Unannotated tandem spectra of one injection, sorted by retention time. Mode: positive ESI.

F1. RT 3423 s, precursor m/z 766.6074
Masse 723.2828 Int. 10
Masse 706.5140 Int. 4
Masse 625.6694 Int. 37
Masse 611.6487 Int. 3
Masse 588.7360 Int. 2
Masse 586.5737 Int. 4
Masse 574.6609 Int. 3
Masse 527.3547 Int. 3
Masse 526.3810 Int. 2
Masse 454.4599 Int. 4
Masse 187.1529 Int. 8
Masse 186.0588 Int. 53
Masse 185.0459 Int. 29
Masse 183.9680 Int. 100
Masse 166.1725 Int. 4

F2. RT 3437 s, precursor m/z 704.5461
Masse 704.5476 Int. 21
Masse 563.5145 Int. 100
Masse 392.3137 Int. 9
Masse 391.3139 Int. 22
Masse 366.3604 Int. 69
Masse 364.3052 Int. 29
Masse 340.3499 Int. 4
Masse 327.1568 Int. 9
Masse 311.2455 Int. 9

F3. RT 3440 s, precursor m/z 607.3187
Masse 607.3206 Int. 100
Masse 551.2589 Int. 7
Masse 495.1954 Int. 11
Masse 494.1924 Int. 6
Masse 362.0991 Int. 5
Masse 345.0905 Int. 6
Masse 344.0892 Int. 12
Masse 343.0841 Int. 8
Masse 337.1832 Int. 4
Masse 336.1797 Int. 8
Masse 299.1299 Int. 8
Masse 298.1270 Int. 16
Masse 297.1243 Int. 10
Masse 281.1199 Int. 48
Masse 280.1173 Int. 85
Masse 279.1139 Int. 61
Masse 242.0651 Int. 6
Masse 241.0614 Int. 8
Masse 225.0545 Int. 5
Masse 224.0546 Int. 20
Masse 223.0512 Int. 20
Masse 147.1169 Int. 4

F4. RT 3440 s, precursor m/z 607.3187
Masse 551.3632 Int. 100
Masse 550.3632 Int. 41
Masse 495.2578 Int. 58
Masse 494.2842 Int. 31
Masse 438.2323 Int. 12
Masse 355.2899 Int. 18
Masse 354.2624 Int. 16
Masse 344.1560 Int. 16
Masse 337.2650 Int. 33
Masse 336.1581 Int. 69
Masse 335.2214 Int. 27
Masse 299.0895 Int. 15
Masse 298.0368 Int. 18
Masse 297.1905 Int. 19
Masse 281.0845 Int. 50
Masse 280.1310 Int. 48
Masse 279.1354 Int. 60
Masse 273.2205 Int. 14
Masse 243.0861 Int. 11
Masse 242.1965 Int. 18
Masse 240.9969 Int. 23
Masse 223.0349 Int. 18

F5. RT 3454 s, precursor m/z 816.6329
Masse 773.7081 Int. 34
Masse 676.5002 Int. 11
Masse 675.6528 Int. 30
Masse 573.6041 Int. 3
Masse 552.3091 Int. 10
Masse 551.5110 Int. 10
Masse 523.6821 Int. 2
Masse 368.2266 Int. 9
Masse 186.1217 Int. 24
Masse 184.9548 Int. 31
Masse 184.0756 Int. 100

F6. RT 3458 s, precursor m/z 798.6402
Masse 780.7916 Int. 2
Masse 756.7192 Int. 1
Masse 755.5525 Int. 100
Masse 675.6542 Int. 10
Masse 657.5928 Int. 15
Masse 656.8137 Int. 3
Masse 636.5344 Int. 1
Masse 505.1979 Int. 3
Masse 502.3122 Int. 1
Masse 414.4160 Int. 5
Masse 407.3266 Int. 3
Masse 310.2219 Int. 1
Masse 184.0810 Int. 2
Masse 164.1559 Int. 3

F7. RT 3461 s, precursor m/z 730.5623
Masse 713.2678 Int. 1
Masse 712.6331 Int. 32
Masse 711.5977 Int. 3
Masse 633.5865 Int. 2
Masse 589.6096 Int. 42
Masse 463.3848 Int. 1
Masse 392.3013 Int. 68
Masse 391.2978 Int. 100
Masse 390.2856 Int. 60
Masse 367.2902 Int. 1
Masse 366.3176 Int. 1
Masse 365.2861 Int. 3
Masse 364.2916 Int. 2
Masse 341.3600 Int. 11
Masse 340.2902 Int. 23
Masse 339.3315 Int. 15

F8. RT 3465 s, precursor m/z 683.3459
Masse 664.7151 Int. 93
Masse 574.3593 Int. 100
Masse 542.5624 Int. 41
Masse 419.3473 Int. 28
Masse 359.4442 Int. 30
Masse 330.3504 Int. 77
Masse 266.2899 Int. 52
Masse 265.2609 Int. 65
Masse 189.0845 Int. 70
Masse 171.0350 Int. 13
Masse 166.1650 Int. 25

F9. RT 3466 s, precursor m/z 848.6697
Masse 830.9218 Int. 46
Masse 794.9180 Int. 19
Masse 792.5942 Int. 69
Masse 754.6443 Int. 37
Masse 750.8829 Int. 72
Masse 637.7900 Int. 100
Masse 464.3274 Int. 59
Masse 351.3086 Int. 50

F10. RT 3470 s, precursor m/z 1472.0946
Masse 970.8180 Int. 15
Masse 842.6084 Int. 2
Masse 821.6117 Int. 4
Masse 768.6348 Int. 1
Masse 752.6687 Int. 100
Masse 750.6888 Int. 2
Masse 749.6034 Int. 1
Masse 734.5594 Int. 7
Masse 720.6227 Int. 26
Masse 611.6938 Int. 4
Masse 580.7684 Int. 2
Masse 579.6530 Int. 56
Masse 484.2351 Int. 3
Masse 419.2772 Int. 2
Masse 392.3226 Int. 29
Masse 389.3362 Int. 2
Masse 364.3947 Int. 2

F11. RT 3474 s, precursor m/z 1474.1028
Masse 1384.9473 Int. 7
Masse 1376.6573 Int. 8
Masse 1014.0270 Int. 7
Masse 972.9257 Int. 30
Masse 943.7722 Int. 7
Masse 885.6040 Int. 8
Masse 847.6873 Int. 7
Masse 823.5146 Int. 7
Masse 754.7820 Int. 45
Masse 753.7637 Int. 100
Masse 752.7681 Int. 43
Masse 735.6316 Int. 7
Masse 722.6326 Int. 17
Masse 721.7216 Int. 15
Masse 720.9010 Int. 37
Masse 612.8290 Int. 10
Masse 611.6288 Int. 9
Masse 581.6051 Int. 21
Masse 580.6619 Int. 92
Masse 579.5972 Int. 57
Masse 392.4271 Int. 33
Masse 362.2000 Int. 10

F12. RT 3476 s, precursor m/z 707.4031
Masse 690.2909 Int. 70
Masse 688.8569 Int. 18
Masse 661.7086 Int. 25
Masse 649.6339 Int. 14
Masse 632.4609 Int. 19
Masse 622.8403 Int. 18
Masse 609.5585 Int. 94
Masse 587.6786 Int. 45
Masse 565.7482 Int. 31
Masse 450.3592 Int. 14
Masse 441.3409 Int. 39
Masse 396.4048 Int. 7
Masse 395.3336 Int. 30
Masse 351.3907 Int. 40
Masse 318.0662 Int. 14
Masse 199.0734 Int. 11
Masse 191.1840 Int. 13
Masse 184.1079 Int. 100

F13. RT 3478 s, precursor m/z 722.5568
Masse 705.5094 Int. 8
Masse 676.7194 Int. 14
Masse 599.6749 Int. 6
Masse 598.7366 Int. 15
Masse 583.0657 Int. 8
Masse 581.7155 Int. 100
Masse 580.9155 Int. 6
Masse 579.4625 Int. 9
Masse 536.6107 Int. 8
Masse 498.4937 Int. 4
Masse 432.4120 Int. 9
Masse 375.3771 Int. 5
Masse 354.9579 Int. 4
Masse 184.9983 Int. 24
Masse 184.1321 Int. 15

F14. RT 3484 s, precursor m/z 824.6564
Masse 807.1011 Int. 38
Masse 780.3334 Int. 15
Masse 683.5721 Int. 7
Masse 662.9595 Int. 18
Masse 655.8226 Int. 12
Masse 646.7355 Int. 13
Masse 644.7083 Int. 100
Masse 644.0583 Int. 12
Masse 246.2632 Int. 4
Masse 185.0029 Int. 10
Masse 183.9097 Int. 7

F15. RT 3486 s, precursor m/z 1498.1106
Masse 997.0822 Int. 14
Masse 936.3561 Int. 12
Masse 858.7277 Int. 6
Masse 830.6417 Int. 8
Masse 796.7368 Int. 11
Masse 777.8944 Int. 27
Masse 776.8007 Int. 5
Masse 763.6830 Int. 82
Masse 762.7731 Int. 100
Masse 754.6248 Int. 9
Masse 752.6694 Int. 18
Masse 751.0594 Int. 6
Masse 749.7883 Int. 46
Masse 746.4713 Int. 6
Masse 745.7375 Int. 24
Masse 736.7877 Int. 11
Masse 735.7029 Int. 53
Masse 734.6489 Int. 78
Masse 655.6229 Int. 30
Masse 605.6964 Int. 29
Masse 594.7097 Int. 6
Masse 496.4397 Int. 10

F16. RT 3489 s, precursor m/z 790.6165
Masse 747.6888 Int. 7
Masse 649.6353 Int. 5
Masse 605.6932 Int. 23
Masse 526.5246 Int. 1
Masse 525.4388 Int. 2
Masse 505.4379 Int. 1
Masse 406.4285 Int. 2
Masse 186.0562 Int. 11
Masse 185.1621 Int. 33
Masse 184.0075 Int. 100

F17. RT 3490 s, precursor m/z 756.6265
Masse 739.6160 Int. 1
Masse 738.6779 Int. 19
Masse 737.6882 Int. 1
Masse 697.5244 Int. 13
Masse 657.6494 Int. 1
Masse 616.4863 Int. 1
Masse 615.6412 Int. 100
Masse 614.6251 Int. 17
Masse 613.6134 Int. 8
Masse 594.6635 Int. 2
Masse 576.6428 Int. 4
Masse 575.6454 Int. 1
Masse 573.5867 Int. 2
Masse 392.3760 Int. 3
Masse 391.3029 Int. 8
Masse 390.3026 Int. 5
Masse 389.4620 Int. 2
Masse 388.2940 Int. 1
Masse 367.3728 Int. 1
Masse 366.3135 Int. 2
Masse 365.3038 Int. 3
Masse 364.3340 Int. 1

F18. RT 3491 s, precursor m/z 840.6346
Masse 782.6626 Int. 12
Masse 781.5906 Int. 1
Masse 777.6101 Int. 1
Masse 765.4613 Int. 2
Masse 764.7527 Int. 18
Masse 753.6058 Int. 2
Masse 717.3871 Int. 1
Masse 657.5941 Int. 2
Masse 655.6371 Int. 51
Masse 654.5769 Int. 2
Masse 633.7865 Int. 1
Masse 602.7805 Int. 2
Masse 574.5635 Int. 1
Masse 557.4030 Int. 1
Masse 556.2916 Int. 3
Masse 527.2861 Int. 1
Masse 508.4203 Int. 2
Masse 491.3964 Int. 1
Masse 207.9870 Int. 1
Masse 186.0143 Int. 3
Masse 185.0279 Int. 11
Masse 183.9577 Int. 100

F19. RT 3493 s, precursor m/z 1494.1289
Masse 1353.2887 Int. 1
Masse 748.6304 Int. 30
Masse 747.6232 Int. 65
Masse 746.6036 Int. 51
Masse 608.3074 Int. 2
Masse 607.5753 Int. 36
Masse 606.6105 Int. 100
Masse 605.6658 Int. 81

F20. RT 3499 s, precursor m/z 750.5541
Masse 707.4993 Int. 12
Masse 651.2574 Int. 3
Masse 609.5623 Int. 100
Masse 608.5579 Int. 44
Masse 607.5551 Int. 48
Masse 606.5478 Int. 7
Masse 466.3805 Int. 4
Masse 417.7195 Int. 4
Masse 386.2784 Int. 6
Masse 382.8528 Int. 3
Masse 364.2566 Int. 4
Masse 361.2723 Int. 18
Masse 319.2967 Int. 3
Masse 293.0942 Int. 4
Masse 264.2671 Int. 7
Masse 255.7684 Int. 4
Masse 236.9458 Int. 4
Masse 213.1736 Int. 4
Masse 184.0728 Int. 27
Masse 164.0076 Int. 12
Masse 121.1021 Int. 5
Masse 109.1007 Int. 7

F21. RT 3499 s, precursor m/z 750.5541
Masse 733.8784 Int. 1
Masse 732.7747 Int. 2
Masse 732.1078 Int. 1
Masse 707.5775 Int. 11
Masse 663.5565 Int. 6
Masse 610.6719 Int. 1
Masse 609.6530 Int. 81
Masse 608.6389 Int. 100
Masse 607.6185 Int. 42
Masse 606.6227 Int. 25
Masse 605.6423 Int. 2
Masse 390.3134 Int. 11
Masse 387.3313 Int. 2
Masse 386.4390 Int. 1
Masse 366.3484 Int. 1
Masse 365.4203 Int. 5
Masse 364.2794 Int. 7
Masse 361.3125 Int. 3
Masse 184.0303 Int. 2

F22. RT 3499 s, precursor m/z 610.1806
Masse 489.0537 Int. 2
Masse 418.9942 Int. 8
Masse 415.0355 Int. 9
Masse 400.9836 Int. 12
Masse 373.0791 Int. 2
Masse 359.0275 Int. 2
Masse 355.0689 Int. 100
Masse 344.9754 Int. 7
Masse 339.0381 Int. 1
Masse 310.3086 Int. 1
Masse 299.0609 Int. 22
Masse 285.0088 Int. 38
Masse 282.2779 Int. 1
Masse 281.0504 Int. 16
Masse 268.9777 Int. 2
Masse 266.9982 Int. 3
Masse 239.0942 Int. 16
Masse 225.0423 Int. 3
Masse 221.0836 Int. 31
Masse 167.0550 Int. 6
Masse 149.0445 Int. 20

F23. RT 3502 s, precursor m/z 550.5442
Masse 533.3262 Int. 2
Masse 532.5715 Int. 100
Masse 531.7725 Int. 8
Masse 530.6666 Int. 3
Masse 520.6560 Int. 15
Masse 519.5511 Int. 1
Masse 495.2988 Int. 5
Masse 285.2061 Int. 3
Masse 284.3091 Int. 5
Masse 283.3321 Int. 8
Masse 282.3374 Int. 4
Masse 266.2627 Int. 21
Masse 265.2304 Int. 51
Masse 264.2481 Int. 30

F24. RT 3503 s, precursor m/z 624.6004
Masse 624.5966 Int. 100
Masse 607.4355 Int. 10
Masse 606.8351 Int. 28
Masse 579.6719 Int. 16
Masse 574.5907 Int. 9
Masse 568.4649 Int. 38
Masse 567.3909 Int. 11
Masse 566.6849 Int. 5
Masse 564.6297 Int. 6
Masse 552.6141 Int. 9
Masse 516.9189 Int. 6
Masse 370.3832 Int. 7
Masse 360.1516 Int. 6
Masse 355.0944 Int. 6
Masse 339.2670 Int. 9
Masse 314.1951 Int. 11
Masse 251.1456 Int. 5
Masse 221.1224 Int. 12
Masse 183.0455 Int. 10
Masse 173.0626 Int. 6
Masse 162.1898 Int. 5
Masse 139.0750 Int. 10

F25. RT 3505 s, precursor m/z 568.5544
Masse 550.6196 Int. 100
Masse 535.6148 Int. 32
Masse 512.5030 Int. 14

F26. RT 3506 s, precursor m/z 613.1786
Masse 421.9922 Int. 14
Masse 403.9813 Int. 16
Masse 358.0669 Int. 100
Masse 357.0665 Int. 90
Masse 356.0695 Int. 76
Masse 355.0690 Int. 38
Masse 301.0581 Int. 24
Masse 300.0618 Int. 23
Masse 299.0607 Int. 20
Masse 288.0061 Int. 26
Masse 287.0062 Int. 41
Masse 286.0089 Int. 45
Masse 285.0087 Int. 36
Masse 283.0485 Int. 15
Masse 282.0510 Int. 16
Masse 239.0943 Int. 20
Masse 223.0799 Int. 24
Masse 222.0842 Int. 32
Masse 221.0838 Int. 41
Masse 167.0550 Int. 13
Masse 150.0432 Int. 14
Masse 149.0445 Int. 44

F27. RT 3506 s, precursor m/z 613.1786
Masse 595.9737 Int. 19
Masse 594.7260 Int. 65
Masse 580.2164 Int. 21
Masse 552.6584 Int. 4
Masse 482.7936 Int. 6
Masse 416.9703 Int. 1
Masse 374.3128 Int. 5
Masse 373.0517 Int. 5
Masse 372.0644 Int. 3
Masse 358.1077 Int. 95
Masse 357.1078 Int. 100
Masse 356.1068 Int. 76
Masse 355.1558 Int. 29
Masse 284.1499 Int. 1
Masse 283.1050 Int. 2
Masse 282.0063 Int. 8
Masse 280.9747 Int. 7
Masse 269.1775 Int. 2
Masse 239.0577 Int. 2
Masse 222.0884 Int. 2
Masse 159.0823 Int. 1

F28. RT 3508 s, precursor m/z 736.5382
Masse 718.6577 Int. 33
Masse 694.6063 Int. 25
Masse 691.6149 Int. 38
Masse 664.5991 Int. 10
Masse 663.5118 Int. 62
Masse 557.5740 Int. 16
Masse 545.3687 Int. 43
Masse 533.4701 Int. 13
Masse 496.3560 Int. 11
Masse 477.4195 Int. 22
Masse 459.3042 Int. 22
Masse 429.2284 Int. 9
Masse 395.4259 Int. 5
Masse 296.3695 Int. 18
Masse 278.3049 Int. 18
Masse 185.9694 Int. 6
Masse 185.0768 Int. 19
Masse 184.0298 Int. 100

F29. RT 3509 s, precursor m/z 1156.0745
Masse 1139.8900 Int. 6
Masse 1138.9799 Int. 10
Masse 1137.8979 Int. 25
Masse 1124.7935 Int. 12
Masse 1093.0978 Int. 4
Masse 1051.6797 Int. 7
Masse 1010.1801 Int. 7
Masse 897.8508 Int. 7
Masse 698.7303 Int. 5
Masse 697.7407 Int. 8
Masse 595.3374 Int. 5
Masse 590.5822 Int. 29
Masse 589.6082 Int. 100
Masse 588.6149 Int. 68
Masse 561.7003 Int. 5
Masse 547.2544 Int. 6
Masse 532.4209 Int. 5
Masse 531.5087 Int. 5
Masse 528.5249 Int. 16
Masse 521.4343 Int. 8
Masse 509.1735 Int. 8
Masse 504.0991 Int. 9

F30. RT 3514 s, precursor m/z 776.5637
Masse 758.5165 Int. 38
Masse 733.5167 Int. 25
Masse 678.6001 Int. 8
Masse 653.5984 Int. 7
Masse 652.6548 Int. 3
Masse 635.3008 Int. 2
Masse 434.3443 Int. 4
Masse 414.2758 Int. 5
Masse 392.4288 Int. 100
Masse 390.3179 Int. 4
Masse 385.4574 Int. 28
Masse 364.4061 Int. 5
Masse 311.2263 Int. 8
Masse 296.8974 Int. 3
Masse 184.0439 Int. 37

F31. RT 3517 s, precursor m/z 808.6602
Masse 625.5035 Int. 1
Masse 605.5262 Int. 1
Masse 264.2677 Int. 3
Masse 186.0772 Int. 7
Masse 185.0765 Int. 11
Masse 184.0728 Int. 100
Masse 146.9813 Int. 2
Masse 124.9995 Int. 4

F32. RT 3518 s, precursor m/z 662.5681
Masse 644.8480 Int. 1
Masse 634.8447 Int. 4
Masse 608.1187 Int. 10
Masse 607.4395 Int. 100
Masse 578.4882 Int. 2
Masse 551.4032 Int. 12
Masse 511.4529 Int. 3
Masse 392.3213 Int. 4
Masse 249.1733 Int. 4
Masse 184.1792 Int. 2
Masse 141.0911 Int. 2

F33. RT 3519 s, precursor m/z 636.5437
Masse 620.3188 Int. 3
Masse 619.6230 Int. 100
Masse 618.4974 Int. 48
Masse 601.5883 Int. 23
Masse 580.4097 Int. 9
Masse 572.7221 Int. 11
Masse 552.2213 Int. 6
Masse 524.1943 Int. 5
Masse 398.3235 Int. 4
Masse 363.3130 Int. 6
Masse 362.3545 Int. 10
Masse 352.3616 Int. 4
Masse 340.0605 Int. 10
Masse 315.2853 Int. 26
Masse 314.2752 Int. 30
Masse 313.2288 Int. 16
Masse 307.3621 Int. 4
Masse 289.2633 Int. 5
Masse 288.1685 Int. 6
Masse 287.2533 Int. 8
Masse 279.2794 Int. 6
Masse 270.2891 Int. 5

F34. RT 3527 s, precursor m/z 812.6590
Masse 714.4606 Int. 5
Masse 629.5367 Int. 2
Masse 627.5324 Int. 5
Masse 607.5526 Int. 2
Masse 605.5477 Int. 11
Masse 207.9974 Int. 47
Masse 186.0774 Int. 3
Masse 185.0765 Int. 8
Masse 184.0728 Int. 100
Masse 146.9814 Int. 4
Masse 124.9994 Int. 3
Masse 120.9658 Int. 8
Masse 110.0208 Int. 2
Masse 95.0853 Int. 2

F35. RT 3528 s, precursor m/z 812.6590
Masse 794.8330 Int. 15
Masse 788.8224 Int. 15
Masse 769.5732 Int. 36
Masse 757.5573 Int. 9
Masse 755.2468 Int. 11
Masse 753.6943 Int. 100
Masse 725.5438 Int. 55
Masse 714.4828 Int. 47
Masse 697.1116 Int. 13
Masse 689.6134 Int. 14
Masse 673.6224 Int. 10
Masse 671.5852 Int. 16
Masse 658.5428 Int. 17
Masse 645.4578 Int. 19
Masse 631.7286 Int. 13
Masse 629.7909 Int. 33
Masse 627.6710 Int. 45
Masse 607.7426 Int. 10
Masse 605.6139 Int. 27
Masse 447.3505 Int. 16
Masse 207.9645 Int. 52
Masse 184.0165 Int. 32

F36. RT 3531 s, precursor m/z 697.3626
Masse 681.0665 Int. 1
Masse 680.2817 Int. 81
Masse 678.6487 Int. 3
Masse 339.9796 Int. 27
Masse 323.2726 Int. 100
Masse 312.3264 Int. 2
Masse 311.2457 Int. 6
Masse 305.2870 Int. 18
Masse 209.1770 Int. 1

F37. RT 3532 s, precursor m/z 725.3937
Masse 717.2490 Int. 6
Masse 708.4755 Int. 10
Masse 707.6456 Int. 29
Masse 690.6296 Int. 5
Masse 682.5189 Int. 75
Masse 680.5048 Int. 5
Masse 667.0146 Int. 5
Masse 627.6067 Int. 100
Masse 624.5020 Int. 15
Masse 605.5251 Int. 6
Masse 601.6958 Int. 27
Masse 590.9723 Int. 7
Masse 584.8402 Int. 10
Masse 581.5638 Int. 6
Masse 579.6638 Int. 7
Masse 563.6228 Int. 12
Masse 483.3846 Int. 13
Masse 444.5207 Int. 5
Masse 365.3104 Int. 38
Masse 364.3033 Int. 53
Masse 362.2907 Int. 20
Masse 361.3144 Int. 7

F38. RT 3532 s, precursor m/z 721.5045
Masse 676.5994 Int. 2
Masse 623.6507 Int. 1
Masse 606.7476 Int. 1
Masse 581.7065 Int. 1
Masse 580.5691 Int. 100
Masse 579.6681 Int. 12
Masse 578.6190 Int. 2
Masse 185.2109 Int. 2
Masse 183.9946 Int. 10

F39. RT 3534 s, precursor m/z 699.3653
Masse 683.0885 Int. 1
Masse 682.2203 Int. 100
Masse 680.5497 Int. 5
Masse 679.4100 Int. 2
Masse 342.0714 Int. 15
Masse 340.9524 Int. 7
Masse 340.0657 Int. 12
Masse 326.0066 Int. 1
Masse 325.3373 Int. 29
Masse 324.3560 Int. 23
Masse 323.2939 Int. 60
Masse 307.3286 Int. 5
Masse 306.3491 Int. 5
Masse 305.3696 Int. 14
Masse 169.2091 Int. 1

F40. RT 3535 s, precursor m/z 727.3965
Masse 710.5231 Int. 35
Masse 709.8995 Int. 9
Masse 691.6893 Int. 44
Masse 683.4330 Int. 70
Masse 667.6794 Int. 18
Masse 629.6069 Int. 89
Masse 628.7465 Int. 81
Masse 612.3513 Int. 16
Masse 606.8251 Int. 13
Masse 602.7402 Int. 61
Masse 564.6340 Int. 45
Masse 561.1716 Int. 28
Masse 547.7042 Int. 100
Masse 547.0135 Int. 43
Masse 534.7577 Int. 55
Masse 529.6398 Int. 28
Masse 415.4418 Int. 26
Masse 390.4079 Int. 54
Masse 265.2837 Int. 14

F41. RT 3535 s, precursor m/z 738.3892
Masse 695.4965 Int. 11
Masse 597.5190 Int. 6
Masse 575.5522 Int. 3
Masse 296.3217 Int. 7
Masse 295.3181 Int. 48
Masse 294.3146 Int. 52
Masse 293.2826 Int. 5
Masse 292.2991 Int. 8
Masse 267.2867 Int. 8
Masse 266.2825 Int. 12
Masse 264.2676 Int. 26
Masse 187.0804 Int. 5
Masse 186.0773 Int. 31
Masse 185.0765 Int. 38
Masse 184.0728 Int. 100
Masse 164.0079 Int. 18
Masse 146.9813 Int. 8
Masse 145.9970 Int. 3
Masse 121.1007 Int. 3
Masse 120.9656 Int. 10
Masse 97.1016 Int. 3
Masse 95.0852 Int. 5

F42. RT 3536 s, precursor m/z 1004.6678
Masse 986.8070 Int. 17
Masse 985.9994 Int. 12
Masse 948.6390 Int. 100
Masse 892.6744 Int. 11
Masse 890.8005 Int. 11
Masse 836.4166 Int. 9
Masse 834.7262 Int. 37
Masse 808.6498 Int. 18
Masse 786.6230 Int. 31
Masse 764.6038 Int. 13
Masse 752.4141 Int. 9
Masse 696.4478 Int. 12
Masse 674.5021 Int. 17
Masse 640.2794 Int. 15
Masse 602.2366 Int. 12
Masse 568.4262 Int. 11
Masse 550.4294 Int. 27
Masse 494.4454 Int. 14
Masse 444.0900 Int. 9
Masse 384.1640 Int. 12
Masse 373.1468 Int. 16
Masse 219.1344 Int. 42

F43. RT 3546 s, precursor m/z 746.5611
Masse 746.5708 Int. 29
Masse 605.6813 Int. 100
Masse 492.4949 Int. 14
Masse 491.5387 Int. 47
Masse 465.2823 Int. 9
Masse 184.0451 Int. 50

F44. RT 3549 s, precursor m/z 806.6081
Masse 551.3541 Int. 31
Masse 497.3073 Int. 59
Masse 475.3264 Int. 2
Masse 418.3389 Int. 13
Masse 417.3350 Int. 11
Masse 391.2793 Int. 2
Masse 390.2759 Int. 3
Masse 367.3191 Int. 2
Masse 313.2729 Int. 4
Masse 293.3027 Int. 2
Masse 292.2991 Int. 2
Masse 243.0844 Int. 1
Masse 185.0767 Int. 13
Masse 184.0729 Int. 100
Masse 135.1168 Int. 1
Masse 124.9996 Int. 3
Masse 121.1012 Int. 2
Masse 109.1010 Int. 2
Masse 107.0854 Int. 1
Masse 105.0696 Int. 1
Masse 95.0854 Int. 3

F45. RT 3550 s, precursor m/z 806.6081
Masse 789.7964 Int. 3
Masse 788.8348 Int. 4
Masse 745.8477 Int. 3
Masse 666.4268 Int. 5
Masse 651.6821 Int. 3
Masse 645.7153 Int. 9
Masse 627.8888 Int. 19
Masse 626.6985 Int. 4
Masse 552.4364 Int. 5
Masse 551.4321 Int. 39
Masse 498.2821 Int. 17
Masse 497.4395 Int. 100
Masse 469.4669 Int. 3
Masse 390.4116 Int. 9

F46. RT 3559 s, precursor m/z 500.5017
Masse 403.2862 Int. 27
Masse 393.7631 Int. 11
Masse 374.3769 Int. 100
Masse 279.2109 Int. 22
Masse 252.3048 Int. 18
Masse 234.7696 Int. 23
Masse 134.8767 Int. 30

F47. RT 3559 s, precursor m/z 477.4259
Masse 477.4266 Int. 100
Masse 460.3497 Int. 5
Masse 449.4684 Int. 9
Masse 396.2126 Int. 5
Masse 276.1197 Int. 4
Masse 268.0973 Int. 5
Masse 212.2375 Int. 5
Masse 161.1723 Int. 4
Masse 127.0248 Int. 4
Masse 124.0040 Int. 5
Masse 123.1171 Int. 7
Masse 122.1013 Int. 5
Masse 111.1162 Int. 6
Masse 109.1009 Int. 14
Masse 106.8593 Int. 4
Masse 97.1009 Int. 9
Masse 95.0858 Int. 12

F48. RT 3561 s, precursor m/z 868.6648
Masse 826.9131 Int. 1
Masse 810.5804 Int. 3
Masse 809.5211 Int. 5
Masse 805.8414 Int. 5
Masse 783.5763 Int. 1
Masse 782.3270 Int. 1
Masse 781.6393 Int. 8
Masse 770.6914 Int. 6
Masse 727.4552 Int. 2
Masse 685.6279 Int. 6
Masse 683.7106 Int. 11
Masse 682.6204 Int. 1
Masse 661.7534 Int. 10
Masse 640.2034 Int. 1
Masse 584.4083 Int. 2
Masse 526.5236 Int. 2
Masse 521.5975 Int. 1
Masse 506.3607 Int. 1
Masse 207.9790 Int. 5
Masse 186.0422 Int. 6
Masse 185.0263 Int. 26
Masse 184.0147 Int. 100

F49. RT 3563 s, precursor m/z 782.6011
Masse 723.4889 Int. 2
Masse 641.5937 Int. 3
Masse 620.5967 Int. 2
Masse 599.4991 Int. 7
Masse 577.5172 Int. 5
Masse 418.3374 Int. 1
Masse 393.2934 Int. 2
Masse 392.2921 Int. 2
Masse 391.3102 Int. 10
Masse 390.3070 Int. 15
Masse 389.3037 Int. 8
Masse 295.3180 Int. 2
Masse 294.3144 Int. 2
Masse 184.0727 Int. 100
Masse 164.0082 Int. 2
Masse 146.9813 Int. 13
Masse 124.9994 Int. 3
Masse 120.9657 Int. 1
Masse 109.1006 Int. 2
Masse 107.0854 Int. 2
Masse 95.0853 Int. 2
Masse 93.0697 Int. 2

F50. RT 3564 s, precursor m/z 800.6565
Masse 782.5961 Int. 15
Masse 764.9832 Int. 14
Masse 764.1387 Int. 14
Masse 758.6912 Int. 14
Masse 757.7167 Int. 100
Masse 756.5011 Int. 6
Masse 741.6932 Int. 8
Masse 702.5927 Int. 35
Masse 677.3414 Int. 12
Masse 658.1189 Int. 8
Masse 638.6506 Int. 4
Masse 548.4823 Int. 6
Masse 520.3501 Int. 3
Masse 519.0039 Int. 12
Masse 505.4733 Int. 11
Masse 495.2300 Int. 3
Masse 184.0430 Int. 71

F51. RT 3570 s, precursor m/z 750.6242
Masse 732.7860 Int. 5
Masse 707.7050 Int. 9
Masse 694.2272 Int. 11
Masse 662.7504 Int. 8
Masse 653.7313 Int. 18
Masse 652.6532 Int. 32
Masse 627.5616 Int. 100
Masse 604.5938 Int. 11
Masse 471.3959 Int. 7
Masse 365.2746 Int. 9
Masse 210.2375 Int. 5
Masse 207.2632 Int. 13
Masse 186.0739 Int. 35
Masse 185.0885 Int. 27
Masse 184.1186 Int. 76

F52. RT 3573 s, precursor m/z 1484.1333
Masse 1408.1456 Int. 1
Masse 1343.3325 Int. 2
Masse 1200.1375 Int. 1
Masse 1030.9429 Int. 6
Masse 1030.2664 Int. 1
Masse 955.4220 Int. 1
Masse 954.6818 Int. 9
Masse 918.6449 Int. 1
Masse 780.6100 Int. 100
Masse 780.0040 Int. 6
Masse 762.7047 Int. 3
Masse 748.6750 Int. 3
Masse 704.5424 Int. 15
Masse 686.8562 Int. 2
Masse 642.8107 Int. 1
Masse 640.6913 Int. 1
Masse 639.6132 Int. 7
Masse 563.7238 Int. 4
Masse 512.3615 Int. 5
Masse 392.2732 Int. 31
Masse 389.2930 Int. 14

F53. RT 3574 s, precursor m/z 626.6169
Masse 626.6104 Int. 100
Masse 619.0835 Int. 5
Masse 608.6855 Int. 34
Masse 581.5530 Int. 44
Masse 573.6947 Int. 4
Masse 570.5092 Int. 16
Masse 564.3339 Int. 4
Masse 563.6889 Int. 30
Masse 521.6028 Int. 8
Masse 511.4390 Int. 6
Masse 509.3599 Int. 6
Masse 493.5780 Int. 11
Masse 410.2575 Int. 5
Masse 359.2660 Int. 6
Masse 341.3954 Int. 20
Masse 340.3753 Int. 22
Masse 339.3801 Int. 14
Masse 269.2267 Int. 6
Masse 264.7293 Int. 5
Masse 245.1821 Int. 4
Masse 227.2031 Int. 6
Masse 136.1429 Int. 5

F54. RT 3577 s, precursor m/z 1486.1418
Masse 1345.1708 Int. 4
Masse 1032.9006 Int. 14
Masse 1031.9222 Int. 10
Masse 956.9175 Int. 7
Masse 955.8947 Int. 9
Masse 782.6345 Int. 48
Masse 781.6216 Int. 100
Masse 780.6044 Int. 46
Masse 763.7155 Int. 4
Masse 706.7621 Int. 10
Masse 705.6957 Int. 18
Masse 704.5055 Int. 9
Masse 641.6392 Int. 7
Masse 640.6139 Int. 7
Masse 639.7058 Int. 6
Masse 564.5630 Int. 6
Masse 513.3495 Int. 3
Masse 512.4384 Int. 3
Masse 393.2874 Int. 22
Masse 392.2421 Int. 46
Masse 390.2007 Int. 8
Masse 389.3268 Int. 9

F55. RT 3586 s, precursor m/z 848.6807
Masse 788.5526 Int. 32
Masse 775.8408 Int. 24
Masse 751.7024 Int. 58
Masse 686.8047 Int. 26
Masse 674.6334 Int. 35
Masse 592.4761 Int. 41
Masse 583.5195 Int. 32
Masse 566.2645 Int. 29
Masse 183.9561 Int. 100

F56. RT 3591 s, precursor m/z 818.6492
Masse 775.5190 Int. 6
Masse 677.6659 Int. 2
Masse 185.9943 Int. 9
Masse 184.9941 Int. 26
Masse 184.0087 Int. 100

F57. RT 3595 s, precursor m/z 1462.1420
Masse 982.9702 Int. 29
Masse 981.9402 Int. 21
Masse 980.8566 Int. 10
Masse 954.9529 Int. 7
Masse 954.1140 Int. 5
Masse 732.6597 Int. 65
Masse 731.6599 Int. 100
Masse 730.6478 Int. 81
Masse 712.7216 Int. 5
Masse 591.6368 Int. 9
Masse 590.6319 Int. 15
Masse 589.6824 Int. 12
Masse 463.3586 Int. 3
Masse 462.4126 Int. 3
Masse 394.4131 Int. 5
Masse 393.3997 Int. 20
Masse 392.4287 Int. 37
Masse 390.3717 Int. 4
Masse 367.1577 Int. 6
Masse 365.3803 Int. 5
Masse 364.4255 Int. 6
Masse 339.3448 Int. 11

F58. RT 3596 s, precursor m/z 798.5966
Masse 798.5885 Int. 100
Masse 776.0785 Int. 21
Masse 755.6035 Int. 16
Masse 754.9458 Int. 23
Masse 739.7003 Int. 28
Masse 675.5261 Int. 12
Masse 657.5721 Int. 31
Masse 615.8983 Int. 12
Masse 558.1196 Int. 7
Masse 542.1660 Int. 6
Masse 532.3770 Int. 9
Masse 530.4843 Int. 9
Masse 377.3828 Int. 4
Masse 265.1208 Int. 12
Masse 184.0725 Int. 11

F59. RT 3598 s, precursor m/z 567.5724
Masse 549.6256 Int. 24
Masse 548.6779 Int. 4
Masse 329.3551 Int. 16
Masse 328.4073 Int. 30
Masse 327.3901 Int. 9
Masse 312.3066 Int. 10
Masse 311.3816 Int. 67
Masse 310.2748 Int. 100
Masse 309.3156 Int. 39
Masse 301.2930 Int. 12
Masse 300.2311 Int. 23
Masse 299.2412 Int. 11
Masse 283.2541 Int. 55
Masse 282.2555 Int. 75
Masse 281.2221 Int. 45

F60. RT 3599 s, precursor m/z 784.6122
Masse 604.5933 Int. 3
Masse 579.5240 Int. 3
Masse 284.2826 Int. 2
Masse 283.2805 Int. 6
Masse 282.2776 Int. 7
Masse 266.2743 Int. 23
Masse 265.2713 Int. 91
Masse 264.2679 Int. 86
Masse 254.2742 Int. 3
Masse 253.2711 Int. 17
Masse 252.2679 Int. 18
Masse 186.0779 Int. 3
Masse 185.0769 Int. 7
Masse 184.0728 Int. 100
Masse 146.9814 Int. 17
Masse 124.9996 Int. 5
Masse 121.1012 Int. 5
Masse 109.1008 Int. 4
Masse 98.9841 Int. 3
Masse 97.1010 Int. 3
Masse 95.0854 Int. 6
Masse 93.0697 Int. 4

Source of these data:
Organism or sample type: Mus musculus
Acquired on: LTQ Orbitrap Velos
Time: 4 days
Material: brain cortex
Extract: MPLEx chloroform/methanol, lipid phase
Treatment: mock (PBS)
Method: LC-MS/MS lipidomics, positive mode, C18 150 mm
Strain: C57BL/6J
Project: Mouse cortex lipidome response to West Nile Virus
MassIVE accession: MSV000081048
